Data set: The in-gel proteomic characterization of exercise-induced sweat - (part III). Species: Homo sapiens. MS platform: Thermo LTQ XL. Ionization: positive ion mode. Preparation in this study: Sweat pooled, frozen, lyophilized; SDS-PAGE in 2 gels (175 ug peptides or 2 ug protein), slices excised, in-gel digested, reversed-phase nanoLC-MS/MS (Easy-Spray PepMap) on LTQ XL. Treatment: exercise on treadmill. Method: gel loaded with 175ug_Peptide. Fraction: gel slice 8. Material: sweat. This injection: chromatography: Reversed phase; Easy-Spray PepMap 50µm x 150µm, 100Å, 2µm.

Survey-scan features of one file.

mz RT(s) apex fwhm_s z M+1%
357.147 3716 4.4e3 39 - -
402.964 3716 1.7e3 10 - -
350.876 3719 2.7e3 10 - -
682.895 3719 2.0e3 11 - -
374.904 3723 1.7e3 24 - -
374.854 3725 2.8e3 34 - -
431.086 3730 1.2e3 12 - -
356.894 3732 1.8e3 52 - -
358.890 3737 2.0e3 19 - -
373.081 3737 1.2e3 20 - -
420.992 3742 1.4e3 14 - -
1521.765 3742 1.1e3 9 - -
489.056 3745 1.6e3 35 - -
376.900 3747 6.4e3 45 - -
431.086 3749 1.5e3 16 - -
392.865 3749 1.0e3 29 - -
403.813 3757 1.4e3 20 - -
401.789 3759 1.1e3 18 - -
352.794 3759 8.8e2 20 - -
358.067 3763 8.3e2 17 - -
412.793 3765 8.5e2 11 - -
435.728 3765 8.3e2 10 - -
356.798 3765 8.2e2 10 - -
359.788 3767 1.4e3 14 - -
401.984 3767 1.2e3 26 - -
378.853 3767 6.6e2 14 - -
368.845 3783 1.3e3 32 - -
357.795 3788 8.4e2 25 - -
431.087 3791 1.3e3 36 - -
408.813 3791 9.1e2 18 - -
421.755 3792 6.9e2 17 - -
374.854 3796 1.3e3 17 - -
376.845 3801 9.8e2 24 - -
394.783 3805 1.0e3 21 - -
392.843 3805 7.8e2 11 - -
390.804 3809 6.9e2 13 - -
357.073 3819 1.2e3 15 - -
438.820 3827 9.5e2 7 - -
